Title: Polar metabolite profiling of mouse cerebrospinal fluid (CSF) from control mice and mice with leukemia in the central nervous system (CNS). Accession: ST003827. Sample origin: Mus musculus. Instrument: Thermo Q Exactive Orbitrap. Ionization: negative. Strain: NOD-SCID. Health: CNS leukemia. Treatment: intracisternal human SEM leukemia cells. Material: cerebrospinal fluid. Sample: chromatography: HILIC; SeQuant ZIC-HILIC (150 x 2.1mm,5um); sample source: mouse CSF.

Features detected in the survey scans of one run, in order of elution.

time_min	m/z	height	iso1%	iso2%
5.71	120.999	1.8e6	-	-
5.71	226.009	1.8e6	-	-
5.73	258.092	4.4e6	-	-
5.73	201.002	2.9e6	-	-
5.73	202.987	2.9e6	-	-
5.73	225.997	2.8e6	-	-
5.73	178.992	2.6e6	-	-
5.73	184.023	2.4e6	-	-
5.73	139.985	2.3e6	-	-
5.73	148.994	2.3e6	-	-
5.73	310.977	2.0e6	-	-
5.73	258.008	1.9e6	-	-
5.73	241.974	1.6e6	-	-
5.75	258.004	1.1e6	-	-
5.76	812.922	3.3e6	-	-
5.76	214.987	2.3e6	-	-
5.76	262.983	2.3e6	-	-
5.76	348.012	1.2e6	-	-
5.78	232.993	1.7e6	-	-
5.78	244.008	1.3e6	-	-
5.79	229.016	4.0e6	-	-
5.79	306.967	3.9e6	-	-
5.79	395.015	2.8e6	-	-
5.79	689.028	1.3e6	-	-
5.81	198.015	2.9e6	-	-
5.81	257.873	1.8e6	-	-
5.81	335.017	1.5e6	-	-
5.81	259.046	1.1e6	-	-
5.81	323.980	9.3e5	-	-
5.84	153.992	3.6e6	-	-
5.84	274.000	1.1e6	-	-
5.86	394.916	1.9e6	-	-
5.87	117.019	2.0e6	-	-
5.87	319.004	2.0e6	-	-
5.87	395.023	1.8e6	-	-
5.87	294.055	1.2e6	-	-
5.89	80.965	3.0e6	-	-
5.89	96.970	9.4e5	-	-
5.89	104.043	9.0e5	-	-
5.92	760.969	2.7e6	-	-
5.92	322.989	2.2e6	-	-
5.92	241.036	2.0e6	-	-
5.92	181.992	1.4e6	-	-
5.92	270.043	1.4e6	-	-
5.92	89.002	1.1e6	-	-
5.92	394.825	1.0e6	-	-
5.92	270.062	9.7e5	-	-
5.92	253.036	7.5e5	-	-
5.92	98.994	6.2e5	-	-
5.92	626.955	6.0e5	-	-
5.95	759.973	5.0e6	-	-
5.95	395.173	3.2e6	-	-
5.95	245.030	3.1e6	-	-
5.95	246.023	1.6e6	-	-
5.95	275.041	8.6e5	-	-
5.95	243.990	7.7e5	-	-
5.95	492.983	5.8e5	-	-
5.97	247.063	4.5e6	-	-
5.97	94.981	4.3e6	-	-
5.97	396.934	1.4e6	-	-
5.97	136.040	1.1e6	-	-
5.97	348.012	9.0e5	-	-
5.97	294.055	7.0e5	-	-
5.97	244.008	6.6e5	-	-
5.97	78.906	5.7e5	-	-
5.99	582.018	4.3e5	-	-
6.00	244.974	1.4e6	-	-
6.00	305.971	1.4e6	-	-
6.00	127.004	1.2e6	-	-
6.00	246.067	1.2e6	-	-
6.00	274.000	1.1e6	25	-
6.00	278.999	1.1e6	-	-
6.00	286.919	9.0e5	-	-
6.00	279.991	5.1e5	-	-
6.03	130.087	3.6e6	-	-
6.03	394.750	2.2e6	-	-
6.03	273.006	1.1e6	-	-
6.03	204.979	1.0e6	-	-
6.05	259.046	8.0e5	-	-
6.05	216.979	7.3e5	-	-
6.05	137.036	5.7e5	-	-
6.05	230.008	5.6e5	-	-
6.05	492.983	5.4e5	-	-
6.07	594.979	6.0e5	-	-
6.08	625.952	2.4e6	-	-
6.08	277.009	1.7e6	-	-
6.08	179.056	6.7e5	-	-
6.08	84.332	4.9e5	-	-
6.10	307.004	1.2e6	-	-
6.10	226.018	1.1e6	-	-
6.10	588.040	8.8e5	-	-
6.10	89.002	8.2e5	-	-
6.10	626.955	6.6e5	-	-
6.10	199.991	6.0e5	-	-
6.13	115.004	1.0e6	-	-
6.13	586.993	1.0e6	-	-
6.13	199.025	9.9e5	-	-
6.13	235.046	9.0e5	-	-
6.13	171.030	7.2e5	-	-
6.13	168.013	6.7e5	-	-
6.13	211.025	5.3e5	-	-
6.16	153.992	1.8e6	-	-
6.16	306.967	1.1e6	-	-
6.16	333.019	6.9e5	-	-
6.16	761.970	6.1e5	-	-
6.16	275.041	5.5e5	-	-
6.18	245.016	3.6e6	-	-
6.18	316.041	2.0e6	-	-
6.18	394.762	1.6e6	-	-
6.18	136.040	1.5e6	-	-
6.18	321.064	1.2e6	-	-
6.18	85.030	9.8e5	-	-
6.18	229.959	8.2e5	-	-
6.18	201.088	8.0e5	-	-
6.18	303.054	7.7e5	-	-
6.18	201.058	7.0e5	-	-
6.18	120.999	6.4e5	-	-
6.18	213.982	5.5e5	-	-
6.18	394.819	4.2e5	-	-
6.21	100.040	2.5e6	-	-
6.21	217.020	1.5e6	-	-
6.21	127.004	1.0e6	-	-
6.21	154.996	9.9e5	-	-
6.21	247.046	7.9e5	-	-
6.21	229.977	6.8e5	-	-
6.21	168.984	6.6e5	-	-
6.21	88.107	6.4e5	-	-
6.21	492.983	6.0e5	-	-
6.21	353.974	5.8e5	-	-
6.21	98.994	4.2e5	-	-
6.23	276.017	4.8e6	-	-
6.24	394.757	2.2e6	-	-
6.24	99.009	2.1e6	-	-
6.26	203.083	1.3e6	-	-
6.26	201.041	9.2e5	-	-
6.26	395.023	8.1e5	-	-
6.26	395.054	6.9e5	-	-
6.29	148.044	1.4e6	-	-
6.29	304.978	7.1e5	-	-
6.29	130.023	5.5e5	-	-
6.29	237.125	4.2e5	-	-
6.32	154.058	1.8e6	-	-
6.32	395.996	1.4e6	-	-
6.32	235.046	8.3e5	-	-
6.32	365.000	6.3e5	-	-
6.32	394.825	5.8e5	-	-
6.32	84.331	4.8e5	-	-
6.32	584.979	4.4e5	-	-
6.34	201.088	1.0e6	-	-
6.34	394.764	9.9e5	-	-
6.34	395.046	5.6e5	-	-
6.37	237.062	7.7e5	-	-
6.37	726.996	5.2e5	-	-
6.37	217.036	4.2e5	-	-
6.39	171.005	2.5e6	-	-
6.39	403.069	7.5e5	-	-
6.39	586.993	6.2e5	-	-
6.39	152.035	5.8e5	-	-
6.39	231.051	5.4e5	-	-
6.39	243.051	4.6e5	-	-
6.39	87.996	4.5e5	-	-
6.39	203.037	4.3e5	-	-
6.42	159.030	3.7e6	-	-
6.42	131.035	5.1e5	-	-
6.42	80.965	5.0e5	-	-
6.42	184.025	4.8e5	-	-
6.42	289.074	4.8e5	-	-
6.42	394.878	4.6e5	-	-
6.45	582.019	2.0e6	-	-
6.45	289.038	1.9e6	-	-
6.45	141.019	1.8e6	-	-
6.45	99.009	1.7e6	-	-
6.45	89.002	1.6e6	-	-
6.45	148.994	1.1e6	-	-
6.45	187.033	1.0e6	-	-
6.45	813.926	8.6e5	-	-
6.45	394.916	6.4e5	-	-
6.45	551.043	5.3e5	-	-
6.45	322.687	4.6e5	-	-
6.45	363.038	4.1e5	-	-
6.47	91.029	3.5e6	-	-
6.47	566.978	9.0e5	-	-
6.47	689.027	5.9e5	-	-
6.47	181.072	5.2e5	-	-
6.47	280.104	5.0e5	-	-
6.47	588.040	4.8e5	-	-
6.47	242.079	4.2e5	-	-
6.49	626.954	5.1e5	-	-
6.50	288.041	5.8e5	-	-
6.50	395.015	5.8e5	-	-
6.50	492.983	4.6e5	-	-
6.50	171.988	4.4e5	-	-
6.53	243.032	2.9e6	-	-
6.53	201.058	1.2e6	-	-
6.53	157.062	1.1e6	-	-
6.53	122.025	6.4e5	-	-
6.53	219.068	6.4e5	-	-
6.53	148.033	6.3e5	-	-
6.53	168.013	5.4e5	-	-
6.53	189.041	5.2e5	-	-
